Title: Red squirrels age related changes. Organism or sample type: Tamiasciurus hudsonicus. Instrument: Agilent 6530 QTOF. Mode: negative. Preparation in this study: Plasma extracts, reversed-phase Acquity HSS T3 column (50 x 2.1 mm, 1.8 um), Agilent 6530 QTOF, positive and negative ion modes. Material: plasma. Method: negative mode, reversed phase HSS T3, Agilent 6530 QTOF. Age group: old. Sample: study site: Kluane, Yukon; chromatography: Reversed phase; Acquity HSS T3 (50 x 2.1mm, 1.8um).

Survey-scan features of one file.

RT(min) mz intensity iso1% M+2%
22.47 868.502 1.3e3 - -
22.48 666.395 5.5e3 39 -
22.48 339.216 3.7e3 - -
22.48 686.383 3.0e3 - -
22.48 682.393 2.8e3 44 -
22.48 383.257 2.6e3 - -
22.48 275.170 2.4e3 - -
22.48 812.459 2.3e3 - -
22.48 764.422 2.0e3 - -
22.48 688.396 2.0e3 - -
22.48 487.324 1.5e3 - -
22.48 136.891 1.5e3 - -
22.49 431.315 2.5e3 - -
22.49 788.443 2.4e3 59 -
22.49 870.511 2.1e3 64 -
22.49 748.542 2.0e3 - -
22.49 504.298 1.9e3 - -
22.49 852.488 1.8e3 - -
22.49 708.405 1.6e3 56 -
22.50 524.336 6.1e3 35 -
22.50 327.128 5.1e3 - -
22.50 356.130 5.0e3 - -
22.50 582.356 4.4e3 54 -
22.50 650.400 4.2e3 36 -
22.50 346.102 3.6e3 - -
22.50 750.450 2.9e3 58 -
22.50 539.338 2.2e3 - -
22.50 457.288 2.2e3 - -
22.50 134.889 2.1e3 - -
22.50 357.148 2.1e3 - -
22.50 746.427 2.0e3 - -
22.50 884.521 1.6e3 - -
22.50 463.322 1.5e3 - -
22.50 344.280 1.5e3 - -
22.50 461.323 1.5e3 - -
22.50 453.330 1.5e3 - -
22.50 832.475 1.4e3 - -
22.50 953.539 1.4e3 - -
22.50 936.538 1.4e3 - -
22.50 929.530 1.4e3 - -
22.50 431.172 1.4e3 - -
22.50 900.532 1.3e3 - -
22.50 573.491 5.3e3 42 -
22.50 273.208 5.2e3 - -
22.50 752.436 5.1e3 55 -
22.50 559.475 4.4e3 46 -
22.50 353.201 4.0e3 24 -
22.50 375.133 3.9e3 - -
22.50 538.333 3.5e3 - -
22.50 400.156 3.4e3 - -
22.50 796.459 2.2e3 - -
22.50 363.175 1.9e3 - -
22.50 414.138 1.7e3 - -
22.50 786.447 1.6e3 - -
22.50 606.339 1.6e3 - -
22.50 596.341 1.6e3 - -
22.50 946.536 1.6e3 67 -
22.50 938.533 1.6e3 - -
22.50 132.941 1.5e3 - -
22.50 893.536 1.5e3 - -
22.50 377.133 1.5e3 - -
22.50 599.328 1.4e3 - -
22.50 744.420 1.4e3 - -
22.50 856.480 1.4e3 - -
22.50 365.106 1.3e3 - -
22.50 929.538 1.3e3 - -
22.51 710.423 7.2e3 39 -
22.51 436.285 6.0e3 - -
22.51 439.340 4.4e3 40 -
22.51 736.546 3.0e3 - -
22.51 528.307 1.8e3 - -
22.51 935.549 1.4e3 - -
22.51 784.452 1.2e3 - -
22.52 313.238 3.6e3 - -
22.52 612.307 3.3e3 - -
22.52 494.327 3.3e3 42 -
22.52 640.296 2.9e3 - -
22.52 626.282 2.4e3 - -
22.52 818.452 1.8e3 - -
22.52 313.168 1.7e3 - -
22.52 728.414 1.5e3 - -
22.52 774.441 1.3e3 - -
22.52 814.458 1.3e3 - -
22.53 668.380 3.8e3 36 -
22.53 802.455 1.8e3 - -
22.54 690.397 6.7e3 44 -
22.54 312.172 4.7e3 - -
22.54 435.310 2.8e3 - -
22.54 930.529 1.8e3 - -
22.54 850.514 1.8e3 46 -
22.55 712.437 3.9e3 53 -
22.55 369.238 3.6e3 - -
22.55 283.192 2.7e3 - -
22.55 924.540 2.4e3 - -
22.55 912.516 2.3e3 58 -
22.55 914.532 2.0e3 - -
22.55 303.230 1.7e3 - -
22.55 844.487 1.4e3 54 -
22.55 902.519 1.3e3 - -
22.55 129.936 1.3e3 - -
22.55 800.449 1.3e3 - -
22.55 888.537 4.7e3 - -
22.55 441.322 4.4e3 - -
22.55 437.324 4.1e3 - -
22.55 327.259 3.8e3 19 -
22.55 459.309 3.7e3 39 -
22.55 516.323 2.3e3 51 -
22.55 702.408 2.2e3 - -
22.55 794.448 2.2e3 - -
22.55 595.356 1.9e3 - -
22.55 409.296 1.9e3 - -
22.55 806.452 1.9e3 - -
22.55 858.506 1.7e3 - -
22.55 820.471 1.4e3 - -
22.55 674.385 1.3e3 - -
22.55 838.478 1.3e3 - -
22.55 468.338 1.3e3 - -
22.55 807.443 1.2e3 - -
22.56 684.402 4.1e3 - -
22.56 406.145 3.9e3 - -
22.56 778.456 3.2e3 52 -
22.56 438.305 3.1e3 - -
22.56 760.431 2.7e3 45 -
22.56 808.454 2.6e3 48 64
22.56 834.480 2.5e3 - -
22.56 581.368 2.0e3 - -
22.56 786.561 1.9e3 - -
22.56 835.494 1.5e3 - -
22.56 840.482 1.4e3 - -
22.56 768.439 1.4e3 62 -
22.57 770.446 6.3e3 43 30
22.57 664.416 6.2e3 40 22
22.57 425.149 3.6e3 - -
22.57 756.432 3.3e3 35 46
22.57 680.401 2.8e3 - -
22.57 465.328 2.1e3 - -
22.57 652.373 1.7e3 53 -
22.57 676.407 1.7e3 - -
22.57 179.056 1.6e3 - -
22.57 762.441 1.6e3 - -
22.57 950.545 1.5e3 - -
22.57 415.120 1.3e3 - -
22.57 481.331 1.3e3 - -
22.57 960.558 1.3e3 - -
22.58 335.177 6.1e3 - -
22.58 790.449 4.6e3 50 39
22.58 738.430 4.6e3 43 -
22.58 826.475 4.3e3 53 31
22.58 413.192 4.3e3 - -
22.58 396.118 4.0e3 - -
22.58 645.408 4.0e3 57 -
22.58 816.461 3.4e3 58 -
22.58 555.438 3.1e3 - -
22.58 972.648 3.1e3 66 -
22.58 730.413 3.0e3 62 78
22.58 265.216 2.4e3 - -
22.58 912.526 1.9e3 - -
22.58 720.430 1.9e3 - -
22.58 403.285 1.9e3 - -
22.58 392.168 1.8e3 - -
22.58 780.440 1.8e3 54 94
22.58 736.422 1.7e3 - -
22.58 487.315 1.6e3 - -
22.58 964.544 1.3e3 - -
22.58 397.128 1.3e3 - -
22.59 659.369 3.6e3 - -
22.59 915.600 2.6e3 - -
22.59 882.527 2.6e3 - -
22.59 457.282 2.3e3 - -
22.59 707.411 1.6e3 - -
22.59 795.449 1.4e3 - -
22.59 550.349 1.4e3 - -
22.60 450.172 5.5e3 39 16
22.60 464.152 2.6e3 33 -
22.60 804.469 2.1e3 58 -
22.60 858.515 2.1e3 - -
22.60 427.146 1.9e3 - -
22.60 937.570 1.3e3 - -
22.60 462.301 6.3e3 - -
22.60 654.314 3.8e3 - -
22.60 785.481 3.5e3 67 53
22.60 626.325 2.8e3 39 -
22.60 834.504 2.6e3 - -
22.60 920.522 1.6e3 55 -
22.61 297.244 5.5e3 19 -
22.61 580.362 4.4e3 - -
22.61 578.297 2.3e3 - -
22.61 818.485 1.6e3 66 -
22.61 620.383 1.5e3 - -
22.61 975.695 1.3e3 - -
22.62 716.418 5.8e3 47 51
22.62 473.324 3.3e3 35 -
22.62 776.576 2.4e3 - -
22.62 714.410 1.9e3 - -
22.62 633.376 1.8e3 - -
22.62 784.460 1.7e3 - -
22.62 835.519 1.6e3 - -
22.62 597.335 1.4e3 - -
22.62 487.324 1.4e3 - -
22.62 725.448 1.4e3 - -
